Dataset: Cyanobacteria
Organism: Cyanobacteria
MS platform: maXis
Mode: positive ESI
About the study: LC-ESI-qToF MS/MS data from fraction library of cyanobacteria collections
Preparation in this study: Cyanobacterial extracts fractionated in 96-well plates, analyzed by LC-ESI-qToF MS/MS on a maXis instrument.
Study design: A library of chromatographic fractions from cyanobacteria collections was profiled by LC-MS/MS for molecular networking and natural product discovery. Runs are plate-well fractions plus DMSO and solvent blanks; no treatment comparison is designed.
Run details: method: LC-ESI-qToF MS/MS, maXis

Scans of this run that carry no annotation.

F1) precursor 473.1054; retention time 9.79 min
108.960(10%)
116.054(20%)
149.029(8%)
150.061(8%)
161.056(9%)
172.115(31%)
173.109(7%)
196.122(7%)
206.062(7%)
255.170(7%)
276.155(10%)
286.036(7%)
288.041(8%)
303.231(9%)
334.253(7%)
341.236(10%)
362.306(8%)
385.224(7%)
395.332(8%)
421.297(7%)
433.339(7%)
435.347(11%)
449.302(7%)
470.330(7%)
471.103(100%)
471.298(8%)
471.333(20%)
473.101(66%)

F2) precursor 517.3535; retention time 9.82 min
122.063(5%)
183.141(4%)
185.097(6%)
205.083(10%)
233.039(5%)
239.131(4%)
245.151(5%)
299.210(4%)
321.257(4%)
329.135(4%)
339.154(4%)
357.796(4%)
383.254(4%)
392.859(5%)
421.319(5%)
447.294(4%)
453.235(4%)
464.816(5%)
471.404(4%)
475.286(4%)
475.327(5%)
478.936(4%)
479.385(4%)
495.194(4%)
498.355(5%)
514.356(7%)
515.362(5%)
517.351(100%)

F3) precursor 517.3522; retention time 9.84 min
105.070(5%)
135.117(5%)
143.081(7%)
149.038(6%)
164.116(5%)
194.082(6%)
200.996(6%)
205.080(6%)
357.273(6%)
404.308(6%)
405.311(7%)
419.208(6%)
420.305(6%)
437.359(6%)
446.400(6%)
447.282(12%)
453.336(7%)
469.371(6%)
497.257(7%)
499.382(5%)
514.347(6%)
515.363(21%)
515.411(5%)
517.349(100%)

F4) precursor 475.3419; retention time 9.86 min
172.113(15%)
173.117(12%)
177.081(9%)
178.120(9%)
203.144(8%)
204.101(9%)
211.170(8%)
216.130(8%)
253.124(8%)
254.097(9%)
330.255(7%)
366.263(7%)
374.287(6%)
395.308(14%)
399.737(10%)
406.326(14%)
412.350(8%)
417.218(8%)
435.357(7%)
461.342(7%)
468.814(10%)
472.103(7%)
473.098(46%)
473.377(14%)
473.424(15%)
475.337(100%)

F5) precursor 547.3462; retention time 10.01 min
123.118(5%)
134.101(6%)
165.015(6%)
194.090(6%)
203.110(5%)
210.136(5%)
220.129(5%)
244.111(5%)
281.055(6%)
288.927(6%)
293.137(6%)
305.134(5%)
315.189(5%)
323.143(8%)
380.221(6%)
464.388(6%)
477.295(8%)
485.378(6%)
508.316(6%)
534.648(5%)
543.298(8%)
543.417(9%)
544.319(7%)
544.374(7%)
545.366(24%)
545.423(12%)
545.797(6%)
547.344(100%)

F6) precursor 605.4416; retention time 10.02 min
122.034(9%)
139.044(8%)
165.883(8%)
231.111(8%)
236.106(8%)
240.120(8%)
249.125(9%)
275.156(8%)
278.140(8%)
291.158(8%)
296.188(7%)
319.021(7%)
361.197(45%)
362.195(15%)
375.250(9%)
399.220(8%)
433.377(7%)
445.297(15%)
446.296(18%)
502.130(8%)
520.414(8%)
522.302(9%)
523.346(8%)
533.426(9%)
587.426(9%)
590.423(8%)
603.410(8%)
605.436(100%)

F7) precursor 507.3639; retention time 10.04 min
123.076(19%)
125.063(11%)
137.133(11%)
149.097(11%)
150.034(12%)
151.039(14%)
164.992(10%)
165.097(11%)
181.116(11%)
210.122(10%)
233.036(20%)
237.074(35%)
238.099(12%)
283.168(11%)
298.165(12%)
325.161(11%)
371.155(13%)
373.267(11%)
380.353(14%)
386.362(11%)
417.373(12%)
441.344(12%)
463.317(15%)
488.388(14%)
489.389(17%)
504.404(21%)
505.343(19%)
507.367(100%)

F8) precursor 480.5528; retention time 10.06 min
105.069(5%)
128.043(5%)
193.057(7%)
198.123(5%)
222.147(5%)
225.111(6%)
249.112(5%)
270.283(5%)
289.185(7%)
294.209(8%)
352.287(5%)
359.236(4%)
367.781(5%)
377.258(5%)
382.309(5%)
406.306(6%)
421.384(6%)
439.325(6%)
440.345(6%)
461.394(5%)
477.307(4%)
477.370(4%)
478.352(5%)
480.550(100%)

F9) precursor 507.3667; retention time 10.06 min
95.085(57%)
112.970(49%)
148.054(48%)
164.076(43%)
178.060(48%)
188.104(54%)
193.082(84%)
199.111(43%)
233.042(75%)
240.258(59%)
308.218(69%)
333.191(49%)
342.192(44%)
351.207(49%)
385.298(46%)
387.289(45%)
392.998(49%)
402.260(48%)
407.306(47%)
418.317(46%)
435.215(52%)
464.310(48%)
473.290(44%)
479.341(46%)
487.283(46%)
493.342(47%)
504.307(47%)
505.350(100%)

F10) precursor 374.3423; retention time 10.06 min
105.069(10%)
122.096(5%)
138.137(5%)
180.097(6%)
187.030(5%)
221.222(5%)
270.281(6%)
274.972(5%)
279.226(6%)
327.343(6%)
333.291(5%)
350.280(6%)
356.250(5%)
372.168(6%)
374.341(100%)

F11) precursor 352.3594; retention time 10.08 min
99.065(6%)
107.088(6%)
121.099(5%)
135.117(5%)
141.159(5%)
143.107(5%)
149.131(5%)
165.087(5%)
171.138(4%)
179.190(6%)
181.159(4%)
198.098(6%)
215.020(6%)
218.978(5%)
247.231(5%)
251.124(5%)
254.259(5%)
293.289(9%)
295.309(5%)
329.200(6%)
332.302(9%)
350.203(6%)
350.403(6%)
352.355(100%)

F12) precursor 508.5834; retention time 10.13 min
131.046(6%)
147.080(7%)
151.077(6%)
218.119(7%)
226.957(7%)
231.174(7%)
254.148(7%)
256.305(7%)
270.317(11%)
285.322(7%)
306.899(7%)
309.329(6%)
359.149(8%)
374.218(7%)
410.368(6%)
412.274(7%)
436.347(6%)
440.713(8%)
441.333(22%)
449.349(7%)
465.334(13%)
466.341(9%)
471.341(9%)
474.439(7%)
484.344(7%)
490.464(8%)
505.353(14%)
508.580(100%)

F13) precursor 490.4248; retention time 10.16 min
135.043(10%)
148.110(12%)
164.107(10%)
169.067(10%)
178.123(11%)
183.088(11%)
206.153(11%)
211.035(12%)
242.282(13%)
243.307(10%)
277.243(13%)
318.789(10%)
357.187(10%)
385.307(26%)
387.313(11%)
388.314(18%)
389.320(20%)
405.272(10%)
414.281(12%)
431.366(11%)
447.356(10%)
453.323(10%)
453.358(10%)
471.262(11%)
487.819(10%)
488.330(54%)
488.842(23%)
490.424(100%)

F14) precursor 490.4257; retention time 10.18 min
127.076(20%)
143.114(28%)
165.092(24%)
165.161(19%)
180.076(25%)
234.184(24%)
279.200(28%)
306.055(22%)
318.298(32%)
320.288(24%)
321.311(22%)
360.282(26%)
367.220(19%)
376.324(21%)
377.324(26%)
385.306(37%)
387.315(19%)
388.323(76%)
406.768(20%)
417.223(26%)
420.339(20%)
472.415(37%)
473.427(20%)
487.393(27%)
488.215(28%)
488.336(63%)
488.841(20%)
490.423(100%)

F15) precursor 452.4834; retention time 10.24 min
103.982(7%)
151.074(7%)
161.013(8%)
171.037(7%)
172.113(6%)
173.022(14%)
177.169(8%)
187.035(14%)
191.024(8%)
191.107(8%)
200.190(7%)
242.286(7%)
285.234(7%)
302.216(6%)
307.215(7%)
330.656(7%)
340.350(7%)
374.799(6%)
385.177(9%)
398.961(8%)
414.263(6%)
423.359(7%)
433.343(6%)
439.251(6%)
449.368(13%)
450.074(7%)
450.427(7%)
452.480(100%)

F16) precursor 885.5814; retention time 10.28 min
167.028(3%)
167.072(3%)
236.188(3%)
243.121(3%)
283.128(2%)
301.139(3%)
341.975(3%)
343.253(2%)
361.189(2%)
413.267(38%)
414.271(10%)
415.277(3%)
418.339(3%)
447.346(10%)
448.346(3%)
455.339(3%)
465.331(2%)
473.314(3%)
479.219(3%)
494.565(25%)
495.297(100%)
495.570(11%)
496.301(35%)
497.309(7%)
825.556(3%)
839.545(3%)
850.004(3%)
885.576(13%)

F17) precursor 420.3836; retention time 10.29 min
121.103(4%)
133.112(3%)
138.137(3%)
145.105(3%)
147.072(3%)
151.148(3%)
175.149(5%)
189.160(3%)
191.180(3%)
192.185(4%)
205.157(3%)
205.192(6%)
216.915(4%)
217.192(4%)
259.204(3%)
285.215(3%)
325.261(3%)
327.269(13%)
337.287(4%)
339.272(6%)
355.249(3%)
384.233(4%)
401.335(4%)
403.341(4%)
417.394(7%)
417.434(3%)
418.325(18%)
420.381(100%)

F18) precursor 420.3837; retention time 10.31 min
107.114(6%)
108.050(6%)
119.082(8%)
148.119(10%)
150.022(7%)
158.110(6%)
187.147(6%)
203.178(7%)
219.169(6%)
219.211(7%)
225.912(7%)
255.206(7%)
269.002(6%)
278.203(7%)
307.939(6%)
327.268(19%)
327.318(6%)
336.323(7%)
339.266(6%)
365.327(6%)
373.225(6%)
381.176(6%)
393.175(6%)
399.324(6%)
411.139(7%)
417.392(10%)
418.324(13%)
420.381(100%)

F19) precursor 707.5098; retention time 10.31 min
162.012(9%)
166.140(9%)
223.127(13%)
237.107(9%)
240.095(9%)
253.112(9%)
291.161(11%)
293.172(12%)
311.144(19%)
311.287(8%)
325.172(11%)
332.081(10%)
340.181(8%)
341.081(9%)
365.959(9%)
433.290(8%)
441.198(8%)
448.316(9%)
450.244(9%)
451.288(9%)
474.894(10%)
503.294(21%)
510.253(10%)
545.420(8%)
577.385(9%)
605.417(8%)
705.485(23%)
707.508(100%)

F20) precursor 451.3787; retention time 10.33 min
94.960(3%)
109.103(4%)
111.116(3%)
178.996(3%)
181.105(3%)
185.126(4%)
187.039(3%)
188.106(3%)
191.154(4%)
200.202(5%)
228.236(5%)
263.161(3%)
271.206(5%)
281.229(3%)
289.249(3%)
308.298(3%)
312.323(3%)
380.733(3%)
382.300(3%)
412.366(3%)
413.341(14%)
414.297(4%)
431.360(3%)
437.296(4%)
448.349(5%)
449.278(3%)
449.355(9%)
451.376(100%)

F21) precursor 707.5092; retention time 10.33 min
165.059(8%)
195.109(9%)
233.054(8%)
239.115(8%)
267.099(8%)
283.118(9%)
322.153(10%)
336.232(9%)
353.192(9%)
363.178(10%)
401.199(9%)
433.283(8%)
443.269(8%)
451.261(11%)
452.264(8%)
465.275(9%)
492.322(9%)
494.570(8%)
495.563(12%)
500.913(8%)
503.301(14%)
505.346(16%)
543.337(9%)
605.402(11%)
689.496(10%)
703.480(13%)
705.478(18%)
707.506(100%)

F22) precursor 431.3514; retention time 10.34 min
108.134(2%)
109.101(14%)
110.102(4%)
111.115(3%)
127.112(3%)
128.115(2%)
140.069(2%)
158.963(2%)
174.088(2%)
181.990(2%)
226.952(15%)
251.161(2%)
282.147(2%)
294.933(2%)
306.986(2%)
314.836(2%)
317.304(2%)
319.227(2%)
335.291(2%)
347.288(2%)
362.917(2%)
384.139(2%)
393.370(9%)
394.372(2%)
395.371(3%)
396.263(2%)
411.363(2%)
431.349(100%)

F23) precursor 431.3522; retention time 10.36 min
97.068(5%)
109.102(12%)
122.063(5%)
136.039(5%)
158.973(7%)
175.108(6%)
175.148(5%)
184.896(5%)
209.139(5%)
226.951(23%)
229.121(5%)
299.761(4%)
309.257(5%)
320.862(5%)
360.323(6%)
387.058(4%)
388.862(7%)
393.369(5%)
394.363(5%)
411.361(4%)
414.329(5%)
429.257(3%)
429.297(5%)
429.330(7%)
431.350(100%)

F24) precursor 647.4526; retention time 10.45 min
95.081(3%)
145.066(3%)
145.102(3%)
147.082(4%)
192.107(3%)
195.095(4%)
225.144(3%)
226.952(3%)
249.106(3%)
276.162(3%)
279.083(3%)
307.900(3%)
313.274(7%)
314.278(5%)
335.182(22%)
336.187(9%)
337.189(3%)
339.213(4%)
342.299(4%)
391.206(9%)
405.103(3%)
420.301(3%)
530.226(3%)
559.264(5%)
630.610(3%)
644.292(6%)
645.489(24%)
647.450(100%)

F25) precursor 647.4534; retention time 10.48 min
140.064(1%)
158.976(1%)
215.087(1%)
226.952(2%)
277.198(1%)
287.006(1%)
297.184(1%)
313.272(2%)
314.278(1%)
317.239(1%)
331.196(1%)
335.183(4%)
336.190(1%)
352.183(1%)
391.207(4%)
392.207(2%)
428.300(1%)
466.564(1%)
473.240(1%)
583.282(1%)
601.550(1%)
630.470(1%)
631.499(2%)
644.312(1%)
644.399(1%)
644.475(2%)
645.488(4%)
647.449(100%)

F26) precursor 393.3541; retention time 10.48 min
90.980(7%)
105.066(6%)
109.104(6%)
139.067(5%)
141.075(8%)
142.079(5%)
149.030(7%)
153.070(6%)
157.102(34%)
158.111(8%)
159.117(17%)
161.122(6%)
163.119(7%)
173.130(7%)
184.131(6%)
190.981(6%)
199.147(6%)
211.144(9%)
226.951(6%)
281.239(8%)
285.275(6%)
346.784(5%)
375.382(6%)
390.264(9%)
391.306(10%)
391.337(7%)
393.352(100%)

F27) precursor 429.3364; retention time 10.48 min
107.965(8%)
109.103(7%)
131.092(8%)
139.152(7%)
143.083(7%)
160.993(8%)
191.146(6%)
195.118(7%)
208.035(7%)
211.144(6%)
212.146(7%)
226.952(53%)
248.171(7%)
251.174(7%)
275.190(6%)
287.201(7%)
294.938(6%)
329.171(8%)
339.308(11%)
362.923(6%)
367.251(7%)
382.962(7%)
409.342(12%)
426.342(7%)
426.502(9%)
427.306(21%)
427.358(18%)
429.332(100%)

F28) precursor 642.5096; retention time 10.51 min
197.088(8%)
215.110(8%)
226.945(7%)
227.957(9%)
234.137(10%)
240.981(8%)
258.178(7%)
313.281(14%)
359.217(8%)
363.253(7%)
369.157(7%)
376.006(8%)
388.179(8%)
388.218(11%)
391.209(10%)
405.308(8%)
439.143(9%)
447.335(9%)
479.394(10%)
505.266(9%)
517.381(7%)
564.327(8%)
597.432(8%)
628.438(7%)
638.356(8%)
640.540(8%)
640.923(9%)
642.507(100%)

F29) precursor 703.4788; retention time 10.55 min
191.063(18%)
209.127(14%)
268.095(12%)
301.137(13%)
363.224(12%)
375.180(13%)
389.281(13%)
401.343(18%)
407.281(23%)
430.915(40%)
447.236(25%)
461.312(14%)
464.303(15%)
491.335(16%)
502.280(13%)
503.334(100%)
504.334(53%)
505.342(14%)
599.378(15%)
615.392(19%)
669.463(13%)
672.489(12%)
686.451(14%)
699.487(16%)
700.473(13%)
701.419(13%)
701.471(33%)
703.475(94%)

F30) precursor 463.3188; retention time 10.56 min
91.993(22%)
135.963(15%)
149.058(17%)
158.966(15%)
168.984(15%)
198.992(21%)
214.265(13%)
226.945(20%)
242.162(21%)
242.279(18%)
249.153(20%)
305.091(19%)
339.652(16%)
402.843(17%)
403.350(15%)
435.334(22%)
446.412(20%)
453.954(17%)
460.369(23%)
460.799(16%)
461.344(13%)
463.313(100%)
